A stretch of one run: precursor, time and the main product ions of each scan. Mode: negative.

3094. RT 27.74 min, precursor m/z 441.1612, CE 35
-----
161.9547|1.9
179.0972|2.3
194.0933|3.1
200.9808|2.2
220.9546|2.2
265.2050|4.3
269.1849|2.5
279.2815|2.5
304.9875|1.6
318.9059|1.1
321.3137|5.1
342.9563|1.1
381.1227|1.1
395.2124|100.0
397.0607|4.3
404.9261|4.3
423.0824|16.5
425.9402|1.0
-----

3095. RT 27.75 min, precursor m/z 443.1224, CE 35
-----
156.9930|2.7
175.0229|2.5
234.0687|1.2
250.0958|1.1
251.1066|4.2
252.1463|5.9
348.0844|1.1
357.2065|6.2
364.0757|2.2
384.2650|1.4
408.2389|2.6
425.1245|13.9
426.1764|100.0
-----

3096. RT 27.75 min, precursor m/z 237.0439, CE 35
-----
74.9131|3.2
136.9088|100.0
175.0840|2.5
205.0134|1.0
219.0415|3.7
221.0410|4.6
-----

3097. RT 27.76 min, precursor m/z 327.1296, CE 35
-----
112.9435|5.3
144.9954|5.7
149.9500|8.7
160.9954|10.0
162.9408|8.5
164.9518|26.6
191.1989|5.9
195.0896|13.2
206.9904|4.2
219.0477|6.9
226.8365|14.1
235.0516|9.4
237.1136|22.7
239.9228|6.0
269.1858|6.4
281.2797|100.0
283.0806|17.5
309.2851|21.7
-----

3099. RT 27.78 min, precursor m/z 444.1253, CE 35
-----
157.0539|3.3
175.0671|2.2
176.0341|1.1
251.1782|3.9
252.1105|6.1
348.1653|1.3
357.2311|7.6
364.1881|3.0
384.1855|1.6
408.1984|3.3
426.1128|100.0
-----

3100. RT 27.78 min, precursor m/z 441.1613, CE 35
-----
131.1035|9.9
143.1386|3.2
245.2246|4.0
265.2547|2.6
275.1822|4.0
275.8514|10.5
295.2092|9.9
302.8680|2.3
325.3597|17.1
348.0629|7.7
349.0362|4.8
378.7742|2.6
381.0997|26.4
395.2201|93.2
403.4106|3.2
405.1884|6.8
406.0724|4.1
423.2315|100.0
-----

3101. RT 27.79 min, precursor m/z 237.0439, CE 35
-----
74.9126|3.2
136.9586|100.0
175.0729|2.6
205.0513|1.3
219.1122|3.2
221.0283|4.8
-----

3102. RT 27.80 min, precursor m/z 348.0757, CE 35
-----
112.9761|6.8
119.0283|8.7
124.0016|49.7
125.0839|2.0
131.0021|3.0
142.8302|16.8
149.1164|4.8
160.8760|8.1
168.0164|100.0
178.9813|37.8
214.1839|2.3
215.0692|4.9
219.0100|3.5
243.0296|2.1
272.0705|4.1
301.1700|20.8
302.0568|12.6
330.2315|3.1
-----

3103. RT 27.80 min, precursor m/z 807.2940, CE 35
-----
273.9315|7.5
331.1970|6.1
443.1786|9.5
445.1190|7.5
456.3793|15.6
467.1148|20.7
539.4323|10.8
543.0616|12.1
557.6295|10.4
569.1985|8.3
591.2291|7.0
593.0624|23.3
645.4234|4.4
705.3218|7.8
721.8351|31.1
747.3371|26.8
763.1189|31.9
765.2615|100.0
-----

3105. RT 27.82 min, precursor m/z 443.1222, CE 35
-----
156.9211|2.4
158.0751|1.7
175.0707|2.8
250.0325|2.0
251.1546|3.4
252.1228|6.2
348.0749|1.3
357.2057|9.2
364.1521|2.5
384.2402|2.4
408.1869|3.2
425.3003|13.3
426.1556|100.0
-----

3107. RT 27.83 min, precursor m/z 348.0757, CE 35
-----
100.9561|3.1
113.0003|7.4
119.0325|7.5
123.9912|50.6
130.8701|9.0
142.9509|10.7
161.0384|9.3
167.9243|100.0
178.0895|2.6
179.0508|31.2
184.9412|2.0
185.9262|2.5
214.1960|1.6
218.9010|2.7
301.2473|14.9
302.2179|3.1
303.1191|1.5
330.2020|3.0
-----

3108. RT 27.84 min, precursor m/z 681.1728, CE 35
-----
267.9579|14.3
385.1308|28.5
389.1757|10.3
399.3280|12.9
443.2414|100.0
481.3456|14.8
519.1492|10.4
520.3765|16.6
551.3211|20.3
573.3775|11.5
589.1172|18.0
594.2643|16.1
620.9858|14.7
635.1122|36.4
637.2867|22.1
644.2670|21.4
663.1336|47.9
663.8639|21.0
-----

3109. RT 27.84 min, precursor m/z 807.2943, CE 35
-----
345.1797|36.4
365.2740|41.4
430.7859|45.5
432.2224|20.5
443.5097|40.2
482.1924|20.2
540.6996|24.1
587.2581|37.8
644.8752|29.5
675.6900|22.8
690.6323|32.3
691.4980|30.0
723.3659|59.2
762.7606|76.1
765.1857|100.0
775.4195|38.7
776.2390|57.3
779.8500|78.0
-----

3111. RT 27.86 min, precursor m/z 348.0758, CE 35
-----
112.9956|6.1
119.0134|8.8
123.9441|43.6
130.9538|4.0
143.0034|7.6
149.0801|1.4
160.8907|8.8
167.8556|100.0
178.8562|37.4
214.9974|3.3
219.0430|2.6
285.7768|1.3
289.0918|1.3
296.3248|1.3
301.1734|8.7
302.1180|3.8
303.0297|2.9
332.1753|1.8
-----

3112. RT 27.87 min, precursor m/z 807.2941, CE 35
-----
347.1179|25.5
389.4531|37.0
428.7591|23.1
446.8511|22.4
497.3107|22.2
498.2874|33.8
505.6752|18.0
509.3053|19.1
526.0962|24.8
529.2289|73.5
602.1971|19.1
629.5024|41.5
666.9710|24.4
706.8843|21.2
747.1720|61.1
765.2210|100.0
775.7865|43.8
788.8521|62.3
-----

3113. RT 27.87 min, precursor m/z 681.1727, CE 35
-----
284.1315|17.2
331.2027|23.6
359.1743|18.5
443.1964|100.0
471.2329|10.1
476.2591|32.6
491.2145|15.9
499.2770|9.9
500.1869|12.1
507.2666|19.8
508.9822|14.0
514.7991|13.8
634.8436|11.5
644.0586|16.4
649.2682|10.5
650.5824|11.0
659.5853|16.2
663.2242|70.0
-----

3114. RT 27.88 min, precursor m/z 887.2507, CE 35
-----
359.3234|5.6
415.2946|13.9
424.8954|10.5
443.2452|100.0
613.9613|9.3
615.1598|9.1
627.1510|7.0
701.2751|4.7
734.3658|6.5
755.0313|3.3
825.2913|3.8
843.0276|9.4
868.7758|75.3
-----

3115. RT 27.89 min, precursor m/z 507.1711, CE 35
-----
191.0942|4.0
195.0658|2.0
233.1077|10.9
293.1106|91.7
344.9236|1.2
365.0297|1.2
459.0814|100.0
471.2569|14.9
486.6896|1.0
489.2081|68.0
-----

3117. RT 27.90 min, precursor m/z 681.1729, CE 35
-----
237.2540|17.0
276.0118|24.4
284.1422|28.1
285.3473|14.1
414.9331|17.5
443.1771|100.0
476.7567|36.1
478.3090|20.7
500.3105|24.6
593.3475|18.3
609.4542|21.6
618.3035|14.2
636.3456|36.9
637.3082|29.1
646.1006|28.0
646.9879|33.0
662.4646|62.9
663.4202|78.3
-----

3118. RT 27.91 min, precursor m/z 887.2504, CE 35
-----
408.8033|3.7
411.2316|12.7
416.1927|5.8
427.0955|4.0
443.2448|100.0
538.3215|4.3
543.9684|8.5
614.0743|5.6
649.3697|4.0
734.0896|20.4
766.2359|5.3
834.6140|7.1
841.1185|13.4
843.4595|5.6
850.4190|26.1
867.7614|4.2
868.4036|6.7
869.2045|5.0
-----

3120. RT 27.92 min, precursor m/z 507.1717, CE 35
-----
149.0217|1.9
191.1112|3.3
195.1270|2.1
233.1871|13.8
293.1221|99.0
417.1044|2.2
459.2242|100.0
461.1678|1.9
471.0345|25.0
489.1618|83.4
-----

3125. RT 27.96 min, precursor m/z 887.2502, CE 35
-----
323.1577|8.4
372.9966|4.4
396.1674|5.2
443.2289|100.0
582.1546|6.6
647.1445|4.5
666.4710|5.4
734.2069|21.5
734.8789|12.5
748.1544|5.6
758.3227|4.8
809.4182|10.4
842.7089|28.8
868.2568|19.3
869.0726|18.2
-----

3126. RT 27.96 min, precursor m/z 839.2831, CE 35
-----
331.1170|21.8
397.0712|25.3
443.1392|18.4
471.4227|29.8
497.1553|21.1
515.3952|20.8
537.2103|75.0
559.6464|94.3
633.2570|66.7
643.3418|30.3
719.9960|16.4
750.3050|25.5
795.6507|42.4
809.0413|100.0
821.1532|27.5
-----

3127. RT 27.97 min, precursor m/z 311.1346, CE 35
-----
146.0684|5.4
160.8767|1.3
179.1899|1.1
181.1132|1.1
193.0536|2.9
206.8668|1.2
217.0335|3.0
237.8102|2.3
239.1871|3.7
245.2138|3.5
247.2023|1.5
250.1373|3.0
251.1098|4.3
265.0663|100.0
267.0611|8.1
269.2800|1.6
283.2256|2.9
293.2033|4.7
-----

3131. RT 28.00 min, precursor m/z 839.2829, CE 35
-----
347.3434|8.1
357.3265|5.9
443.0659|7.5
468.0638|4.6
497.3298|11.2
498.0385|7.4
499.2439|15.7
503.1967|11.7
527.2133|11.0
565.0673|20.4
682.2120|7.4
719.3636|12.5
733.3421|7.4
795.3688|100.0
821.3249|85.7
-----

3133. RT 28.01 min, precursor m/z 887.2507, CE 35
-----
278.2338|43.6
424.2947|37.4
443.1729|100.0
445.5362|34.3
526.4556|14.2
536.3439|37.5
558.9731|36.3
568.3495|12.7
624.5720|18.9
720.4078|17.8
735.5469|23.6
752.4808|56.4
759.3784|17.4
801.3086|51.6
813.0213|29.7
840.2298|35.7
842.2943|57.6
868.4263|16.3
-----

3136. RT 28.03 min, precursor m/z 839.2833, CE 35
-----
397.0591|16.8
443.3754|13.6
456.4324|12.6
461.1514|32.1
490.0719|25.5
492.8484|8.5
497.3592|12.6
518.8968|15.9
586.8061|39.5
589.1137|20.0
601.3163|15.7
604.3170|9.7
709.8885|9.5
762.9187|10.6
791.3272|7.4
795.2421|100.0
821.2775|85.2
832.3325|52.1
-----

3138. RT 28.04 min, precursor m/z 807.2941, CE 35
-----
396.0228|13.5
747.2365|13.8
748.3752|78.1
758.8981|8.7
764.3504|40.9
766.1587|100.0
789.3426|40.1
790.4345|91.5
-----

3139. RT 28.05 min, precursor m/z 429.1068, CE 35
-----
128.8609|5.9
157.0951|19.9
173.1292|19.2
174.9903|49.7
235.8166|6.7
253.0046|9.1
263.1082|6.9
267.1029|8.1
293.0300|9.1
311.1929|13.7
323.1263|6.6
367.1478|25.3
369.1479|53.4
382.4569|8.5
383.1478|18.6
393.1633|11.0
410.1373|13.6
411.2287|100.0
-----

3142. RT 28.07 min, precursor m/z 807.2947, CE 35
-----
327.3152|26.9
364.9357|19.8
439.3314|20.8
440.3522|19.0
450.3354|22.0
466.2682|22.1
492.1880|23.0
558.0569|25.0
626.1081|28.1
634.1959|32.2
699.1439|46.0
724.3304|31.4
746.1620|20.1
748.2847|26.0
766.2637|100.0
780.1790|37.2
790.0961|37.4
790.8711|16.8
-----

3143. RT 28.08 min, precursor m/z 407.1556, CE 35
-----
128.8945|3.8
161.0738|3.6
205.1274|4.0
209.1247|4.9
245.0796|5.8
253.1777|5.0
254.2196|4.1
275.2922|7.6
293.1425|4.8
323.1625|12.3
331.3136|3.2
335.2003|3.1
361.2228|100.0
362.1852|3.3
363.3543|17.8
377.4027|9.0
387.2386|6.5
389.1291|6.8
-----

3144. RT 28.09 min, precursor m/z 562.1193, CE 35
-----
206.9248|3.4
225.0615|31.7
322.0663|6.5
323.2048|46.2
336.0099|63.2
337.1654|2.6
378.3278|5.0
390.0414|10.4
407.8846|5.9
432.1331|18.2
433.1060|17.0
441.5136|2.6
450.2231|70.6
451.1006|100.0
515.5259|2.6
518.6221|6.4
519.2713|94.9
543.5126|3.9
-----

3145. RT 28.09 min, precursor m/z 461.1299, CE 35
-----
161.0634|3.3
285.1104|12.4
415.2200|1.6
417.1205|100.0
443.2122|19.4
-----

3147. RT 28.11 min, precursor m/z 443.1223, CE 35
-----
143.0441|1.2
157.0077|4.4
174.9275|3.2
233.0459|1.0
249.1112|1.5
251.0392|8.3
347.1850|1.2
363.1761|3.3
383.0693|2.0
397.2050|1.6
407.2110|3.3
425.2348|100.0
-----

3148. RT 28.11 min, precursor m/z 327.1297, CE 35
-----
143.8369|2.6
150.0743|13.7
154.1665|4.4
160.9684|7.4
165.0431|72.2
195.0854|6.0
207.0476|2.7
223.0132|3.1
225.0482|2.8
227.2714|3.1
235.0901|5.3
237.1270|2.9
241.2401|2.6
242.9994|7.2
281.0688|100.0
283.0120|4.4
284.2671|3.8
309.0821|21.8
-----

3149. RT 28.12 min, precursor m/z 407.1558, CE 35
-----
275.1069|4.7
290.9567|3.0
293.1208|4.6
314.7940|3.0
321.2305|3.0
323.0443|4.8
329.2964|3.2
331.2865|8.7
335.2857|2.5
340.7365|2.5
342.7785|3.1
361.2853|100.0
362.4439|4.0
363.2679|4.9
371.0465|2.4
377.1071|2.5
379.3553|2.7
389.0786|8.3
-----

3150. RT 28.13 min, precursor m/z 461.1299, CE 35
-----
161.0454|5.0
285.0646|12.4
311.2687|1.2
415.1193|2.5
417.1726|100.0
443.2966|21.4
-----

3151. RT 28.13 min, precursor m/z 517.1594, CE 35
-----
287.1664|1.6
305.1206|2.5
307.2937|1.7
323.1319|14.2
355.2538|1.1
419.2444|3.2
421.2820|1.6
437.1215|2.8
443.3134|2.4
457.2749|1.7
463.1299|2.5
471.3103|1.4
481.1072|8.3
499.1460|100.0
-----

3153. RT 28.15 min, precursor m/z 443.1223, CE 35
-----
156.9274|2.8
175.0070|2.6
249.0744|2.1
251.0369|8.8
347.2864|1.1
363.0965|1.5
383.1798|2.0
397.2580|2.7
407.1986|3.2
425.1719|100.0
-----

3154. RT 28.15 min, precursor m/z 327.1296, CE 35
-----
124.0512|2.4
136.9971|2.4
150.1126|6.6
151.1336|2.3
161.0647|3.2
165.1040|100.0
193.0006|2.9
195.1690|3.4
207.0977|3.0
227.1500|3.3
237.2206|8.6
253.0409|2.7
259.3275|2.3
281.2270|90.4
282.1811|3.5
291.7090|3.8
297.1210|5.1
309.2185|29.1
-----

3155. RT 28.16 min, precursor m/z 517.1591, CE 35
-----
157.0433|1.3
175.0583|1.3
287.2390|1.2
305.0560|3.1
307.2285|2.4
323.2499|18.1
419.3046|3.0
421.1716|1.1
437.2068|3.7
457.3107|2.8
463.1939|3.3
481.1740|9.5
499.1990|100.0
-----

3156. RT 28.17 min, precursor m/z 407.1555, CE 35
-----
233.0214|2.4
244.9630|4.8
254.8932|1.6
271.2679|3.7
275.2181|5.8
286.0833|2.6
293.1457|7.1
308.9346|3.7
319.1801|2.5
326.9348|2.1
329.2875|3.4
331.1548|6.9
347.2380|2.8
355.1845|2.1
361.2039|100.0
363.2691|10.0
377.1703|3.5
389.1009|3.6
-----

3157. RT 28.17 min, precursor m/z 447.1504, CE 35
-----
148.9141|1.1
191.0381|1.3
233.1385|2.3
293.0486|43.8
353.1441|4.4
403.0465|1.3
429.1087|100.0
-----

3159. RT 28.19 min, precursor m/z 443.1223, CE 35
-----
157.0242|3.3
174.9810|2.1
233.0657|1.6
249.1388|2.0
251.0550|7.4
363.0892|1.8
383.0534|2.6
397.2792|1.1
407.1523|3.4
425.1477|100.0
-----

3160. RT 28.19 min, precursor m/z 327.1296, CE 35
-----
101.0176|2.2
137.1244|1.8
150.0166|8.5
164.9744|100.0
175.0975|2.7
207.0379|9.2
211.1015|2.4
237.1484|4.9
239.0738|4.3
241.1664|3.0
264.8081|8.0
269.0809|2.0
281.1524|84.0
282.8115|2.4
285.2684|2.6
299.2776|2.8
308.0499|4.0
309.1697|13.1
-----

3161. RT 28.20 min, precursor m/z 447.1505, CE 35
-----
148.9849|1.2
190.9717|1.3
233.1848|2.6
293.0596|45.2
353.1713|4.3
403.1272|1.0
429.0744|100.0
-----

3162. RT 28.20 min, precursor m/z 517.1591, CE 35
-----
157.0228|1.6
287.0253|1.4
305.1898|2.7
307.2102|2.3
323.1486|19.2
419.2656|4.4
421.1500|1.2
437.2549|2.8
457.2085|2.3
463.2900|2.6
471.1140|2.0
481.1467|9.4
499.1608|100.0
-----

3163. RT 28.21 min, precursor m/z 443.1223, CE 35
-----
156.9583|2.4
158.0536|1.1
174.9551|1.9
176.1033|1.2
250.2833|1.5
251.1562|3.4
252.1754|3.6
357.1916|10.6
364.2109|2.1
384.1694|1.9
408.0720|4.7
425.2000|7.1
426.1472|100.0
-----

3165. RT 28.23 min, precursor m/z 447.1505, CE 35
-----
191.1368|1.2
233.0404|3.1
293.1765|49.4
353.1633|4.1
429.0910|100.0
-----

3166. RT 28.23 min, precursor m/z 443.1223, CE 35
-----
157.0332|4.0
157.9310|1.2
175.0260|2.3
175.9328|1.4
234.1034|1.3
249.0410|1.1
250.0464|1.3
251.0343|6.3
252.1258|4.4
348.1941|1.2
357.1528|11.2
363.0464|1.5
364.2798|2.5
383.1771|1.0
384.1436|1.4
408.1768|2.5
425.1837|34.1
426.1370|100.0
-----

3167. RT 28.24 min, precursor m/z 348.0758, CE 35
-----
113.0334|6.8
118.9111|8.0
124.0035|46.5
125.0781|2.6
130.8438|2.0
143.1014|8.1
149.0736|2.9
160.9494|10.4
167.9169|100.0
178.9632|44.6
215.1604|3.3
296.1182|7.1
301.1968|19.2
302.0506|5.1
304.1168|3.2
314.0864|10.6
329.2754|3.2
330.1238|3.8
-----

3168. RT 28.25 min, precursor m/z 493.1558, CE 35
-----
179.0788|3.4
285.1735|100.0
315.0778|4.2
315.9786|3.3
331.2114|7.5
345.1525|4.6
373.0504|11.5
409.1580|4.8
421.3690|3.7
433.1485|5.2
445.1571|3.3
446.5096|4.7
447.1961|8.9
449.1960|14.6
449.9916|4.0
459.1894|6.0
474.3700|7.8
475.0852|11.3
-----

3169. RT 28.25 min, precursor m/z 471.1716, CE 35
-----
160.9165|20.6
175.0094|21.4
277.0574|16.5
295.1030|60.0
309.2196|6.6
323.9630|5.8
339.0479|7.6
365.2401|5.9
367.0998|100.0
382.1460|5.9
391.2318|8.6
395.3227|5.1
405.3319|8.1
409.0841|12.8
411.0576|47.0
413.1929|12.2
424.9507|25.4
453.2199|73.4
-----

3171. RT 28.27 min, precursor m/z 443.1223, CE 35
-----
157.0408|2.3
175.0508|2.3
233.0683|1.2
249.1362|1.2
251.0585|4.2
252.1549|4.8
357.1748|9.5
364.1768|2.8
384.1269|1.4
408.2224|3.2
425.2716|11.9
426.1604|100.0
-----

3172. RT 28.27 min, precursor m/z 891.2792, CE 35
-----
315.3474|13.4
403.2312|15.2
425.0283|32.5
443.2355|100.0
498.0615|22.2
568.7785|60.3
670.5587|4.4
678.9149|11.2
711.1248|6.0
727.3978|54.6
732.4107|8.6
759.3247|75.0
821.4240|19.6
830.9388|6.8
861.5189|28.5
865.8891|10.9
872.6487|59.8
-----

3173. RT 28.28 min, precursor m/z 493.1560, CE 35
-----
285.1483|100.0
287.3108|3.2
305.9243|5.1
338.9224|5.0
354.3283|6.8
372.4391|6.3
373.2967|17.5
375.0895|4.8
403.4499|7.1
409.3332|10.4
416.0427|3.8
431.0391|9.4
445.2043|4.6
447.0467|7.2
449.1768|19.4
457.0479|17.8
459.1635|11.8
475.1856|17.5
-----

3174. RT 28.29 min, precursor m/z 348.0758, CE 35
-----
101.0273|3.4
112.9035|14.9
119.0423|6.2
124.0243|68.2
130.9070|5.5
143.0014|13.6
160.9870|8.4
167.8984|100.0
178.9554|40.3
185.2017|2.2
188.1298|2.2
227.1877|3.0
296.0933|15.0
301.2455|13.3
302.1360|8.3
303.6964|7.2
314.1554|7.3
329.9041|13.8
-----

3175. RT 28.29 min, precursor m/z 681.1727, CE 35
-----
251.1578|10.4
261.0313|10.8
307.0234|11.8
353.9316|8.6
399.2661|20.4
443.1970|100.0
481.2686|17.6
495.4996|9.7
496.5544|10.2
501.0572|8.6
533.6034|8.6
561.2182|28.5
588.6685|23.0
589.3873|13.0
643.0330|9.8
651.4744|13.3
662.3492|48.4
663.2808|32.6
-----

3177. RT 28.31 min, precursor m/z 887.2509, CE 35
-----
300.1620|6.1
425.2914|13.6
427.2698|4.1
443.1204|100.0
473.9845|2.5
480.9067|4.0
497.1373|2.9
537.8613|2.9
548.4050|4.8
656.4522|3.2
674.3305|3.3
690.0027|9.3
712.1237|4.1
748.5838|5.9
787.2021|13.8
824.4432|2.4
843.4706|29.8
868.7526|35.1
-----

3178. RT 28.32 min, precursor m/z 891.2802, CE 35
-----
307.9914|9.0
342.8251|4.3
424.2311|4.5
443.1700|100.0
447.3979|15.1
448.4583|9.6
486.7881|10.1
497.0251|23.2
524.0361|6.0
526.8818|28.3
539.0787|9.0
727.1412|26.8
789.1703|28.7
830.1691|19.1
873.0449|55.9
-----

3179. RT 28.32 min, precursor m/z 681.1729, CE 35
-----
236.9921|33.8
246.2632|92.4
311.2493|26.4
398.0257|46.6
443.2080|57.9
491.0883|38.0
500.0173|52.0
501.2563|100.0
501.9949|60.2
550.0422|39.1
552.2310|23.3
593.3351|23.7
613.2311|32.8
634.8932|52.0
637.3243|23.7
644.2241|66.0
662.2374|64.6
664.3657|31.8
-----

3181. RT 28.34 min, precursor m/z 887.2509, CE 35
-----
251.9670|9.5
326.0353|24.4
326.9976|30.2
441.9699|30.1
443.1616|25.8
444.0308|100.0
505.4548|18.8
592.8730|14.2
614.8106|39.4
648.3264|17.4
781.7328|11.4
788.4982|19.8
797.4138|12.3
799.6545|23.5
843.1525|21.3
844.3967|27.4
870.3777|19.0
-----

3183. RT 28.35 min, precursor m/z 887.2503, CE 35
-----
328.2051|14.6
387.3984|6.2
443.1435|100.0
547.1194|7.9
563.1129|13.5
621.2618|8.5
672.3972|25.4
674.2023|8.5
716.3703|12.4
730.1630|6.8
738.9203|16.5
755.4860|5.2
802.6226|19.0
850.6725|13.0
868.8542|59.2
-----

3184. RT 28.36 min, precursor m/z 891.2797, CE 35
-----
308.1083|3.4
394.9086|26.0
432.9645|6.6
443.1951|11.5
447.2473|9.9
464.9489|8.5
549.9808|9.8
550.9954|5.3
568.2321|6.3
609.4681|13.7
650.1010|8.0
653.0444|9.8
757.1557|30.4
821.3131|17.7
873.3620|100.0
874.2335|7.3
-----

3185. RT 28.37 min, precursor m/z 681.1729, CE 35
-----
310.0500|22.0
443.1982|100.0
445.2534|14.4
465.0819|18.2
473.2616|10.5
500.4518|16.7
501.2554|10.1
505.3115|9.7
518.9112|10.5
548.3664|12.2
589.2834|26.8
595.0345|12.2
637.3043|31.0
640.8533|14.3
645.4398|18.6
661.9055|28.8
663.1041|30.8
664.2332|13.2
-----

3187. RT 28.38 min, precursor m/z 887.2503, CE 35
-----
421.8698|34.7
443.3101|35.9
444.0137|98.8
497.1744|12.8
499.5139|11.5
517.1385|16.8
520.8300|29.1
585.1304|34.5
645.2300|74.5
692.7326|14.1
736.9243|32.8
767.3691|10.0
788.3207|33.7
798.2465|49.9
843.8818|31.2
844.6108|14.1
852.0286|41.6
869.7066|100.0
-----

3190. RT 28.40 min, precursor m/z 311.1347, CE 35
-----
265.2571|100.0
266.9664|3.3
293.2769|2.4
-----

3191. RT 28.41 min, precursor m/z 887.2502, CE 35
-----
309.0123|34.7
439.1930|39.9
443.4968|51.3
459.0231|26.1
517.1834|19.5
536.2672|27.8
593.4796|29.7
619.3766|16.7
645.2924|37.1
711.1734|26.9
786.1144|14.0
791.2188|31.5
797.3803|75.2
827.3313|38.7
850.7585|14.0
864.7689|100.0
868.4996|52.3
869.3137|93.0
-----

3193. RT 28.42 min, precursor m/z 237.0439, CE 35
-----
74.9808|2.9
136.9636|100.0
148.9580|1.6
175.0097|2.3
193.0228|1.1
205.0092|1.4
219.1462|5.8
221.0111|6.0
-----

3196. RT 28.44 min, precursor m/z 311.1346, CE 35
-----
146.9254|1.8
161.1876|1.1
225.0857|1.2
265.1139|100.0
267.1756|1.5
283.2951|1.5
293.1225|2.4
294.1946|1.3
-----

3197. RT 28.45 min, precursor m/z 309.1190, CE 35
-----
101.0008|4.8
112.9375|5.8
118.9506|6.0
142.9680|6.6
145.0653|8.1
145.9746|19.3
179.0719|29.0
180.9539|3.0
217.1915|32.1
219.0745|3.8
224.9341|8.8
237.1999|8.4
243.1463|13.0
245.2813|14.9
249.0231|4.2
263.1633|100.0
265.1135|6.3
291.2923|4.1
-----

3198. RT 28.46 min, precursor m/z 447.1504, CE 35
-----
191.0561|1.2
233.1234|1.4
234.2376|1.3
293.0647|17.6
294.0800|23.0
353.2643|1.3
354.1823|3.4
429.0088|1.2
430.1333|100.0
-----

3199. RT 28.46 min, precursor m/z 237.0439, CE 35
-----
74.9879|3.4
137.0235|100.0
149.0387|1.5
175.0918|2.4
191.0844|1.4
203.1091|1.9
205.0804|2.3
219.1223|8.4
221.0237|8.6
-----

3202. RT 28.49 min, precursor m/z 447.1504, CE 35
-----
191.2083|1.0
234.1298|1.4
293.0393|20.4
294.0765|26.7
353.2304|1.4
354.0544|2.7
430.0918|100.0
-----

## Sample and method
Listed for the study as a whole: Petroselinum crispum, blank sample
Acquired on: LTQ-FT (Thermo Fisher Scientific)
Run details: tissue: shoot; organism: Petroselinum crispum; treatment: greenhouse grown
Title: LC-MS analysis of parsley
Accession: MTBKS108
